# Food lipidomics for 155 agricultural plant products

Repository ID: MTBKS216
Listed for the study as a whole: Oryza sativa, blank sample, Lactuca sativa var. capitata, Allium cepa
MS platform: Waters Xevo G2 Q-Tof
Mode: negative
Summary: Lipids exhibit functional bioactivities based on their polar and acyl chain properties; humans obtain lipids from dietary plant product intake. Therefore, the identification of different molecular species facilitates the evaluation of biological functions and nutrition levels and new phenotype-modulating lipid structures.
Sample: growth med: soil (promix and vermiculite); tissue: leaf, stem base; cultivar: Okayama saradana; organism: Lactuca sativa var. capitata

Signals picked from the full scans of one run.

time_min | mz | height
12.71 | 195.813 | 1.8e2
12.72 | 257.817 | 3.2e2
12.72 | 219.845 | 3.0e2
12.72 | 162.840 | 1.6e2
12.73 | 174.957 | 4.8e2
12.73 | 324.712 | 2.2e2
12.73 | 146.966 | 1.6e2
12.74 | 158.977 | 4.7e2
12.74 | 182.836 | 2.0e2
12.74 | 134.035 | 1.7e2
12.74 | 106.042 | 2.0e2
12.74 | 322.719 | 3.9e2
12.75 | 691.431 | 3.8e2
12.76 | 322.710 | 2.1e2
12.76 | 137.010 | 2.0e2
12.76 | 673.467 | 6.6e2
12.76 | 672.466 | 6.3e2
12.76 | 142.884 | 2.3e2
12.76 | 763.445 | 1.8e2
12.76 | 144.880 | 2.7e2
12.77 | 793.425 | 3.0e2
12.77 | 734.465 | 1.8e2
12.77 | 791.409 | 4.8e2
12.77 | 320.715 | 2.4e2
12.77 | 134.039 | 1.6e2
12.78 | 697.483 | 5.6e2
12.78 | 219.849 | 3.8e2
12.78 | 769.425 | 2.3e2
12.78 | 793.439 | 1.7e2
12.79 | 699.479 | 5.2e2
12.79 | 110.040 | 2.0e2
12.79 | 696.470 | 6.3e2
12.79 | 694.452 | 4.7e2
12.79 | 158.974 | 3.9e2
12.79 | 430.627 | 2.0e2
12.80 | 694.462 | 6.5e2
12.80 | 162.839 | 3.1e2
12.80 | 221.843 | 2.2e2
12.81 | 791.420 | 3.3e2
12.81 | 144.884 | 2.7e2
12.81 | 124.049 | 1.8e2
12.81 | 769.445 | 2.4e2
12.81 | 164.841 | 1.6e2
12.82 | 142.882 | 2.3e2
12.82 | 148.051 | 1.5e2
12.82 | 189.858 | 5.0e2
12.83 | 110.042 | 3.8e2
12.84 | 694.450 | 4.3e2
12.84 | 127.051 | 2.8e2
12.84 | 160.843 | 1.5e2
12.86 | 673.481 | 3.2e2
12.86 | 100.938 | 4.1e2
12.87 | 182.838 | 1.8e2
12.87 | 697.476 | 5.4e2
12.88 | 160.845 | 1.6e2
12.89 | 162.838 | 5.3e2
12.89 | 669.451 | 4.2e2
12.89 | 106.041 | 1.6e2
12.90 | 322.712 | 3.6e2
12.91 | 130.967 | 1.7e2
12.91 | 310.872 | 2.0e2
12.92 | 669.462 | 3.1e2
12.92 | 110.035 | 2.1e2
12.92 | 162.844 | 5.4e2
12.92 | 324.720 | 1.7e2
12.93 | 669.448 | 4.6e2
12.94 | 146.966 | 3.0e2
12.94 | 210.952 | 2.7e2
12.94 | 136.050 | 2.0e2
12.94 | 304.922 | 3.5e2
12.96 | 691.437 | 4.6e2
12.96 | 673.471 | 2.7e2
12.97 | 130.969 | 3.5e2
12.97 | 106.042 | 3.2e2
12.97 | 187.860 | 2.8e2
12.97 | 318.926 | 1.8e2
12.98 | 162.838 | 2.6e2
12.99 | 160.844 | 4.6e2
12.99 | 130.966 | 2.8e2
12.99 | 224.900 | 1.8e2
13.00 | 112.998 | 1.9e2
13.00 | 696.472 | 3.6e2
13.01 | 694.446 | 4.5e2
13.01 | 304.917 | 2.9e2
13.01 | 127.052 | 1.8e2
13.01 | 134.865 | 2.5e2
13.02 | 322.716 | 3.2e2
13.02 | 188.972 | 2.6e2
13.02 | 187.943 | 2.0e2
13.02 | 113.000 | 1.5e2
13.04 | 137.011 | 2.0e2
13.05 | 132.867 | 3.2e2
13.05 | 693.459 | 2.8e2
13.05 | 188.975 | 2.7e2
13.05 | 144.883 | 2.6e2
13.05 | 146.963 | 2.3e2
13.05 | 123.059 | 1.5e2
13.06 | 320.717 | 5.4e2
13.06 | 142.881 | 2.6e2
13.06 | 324.715 | 2.1e2
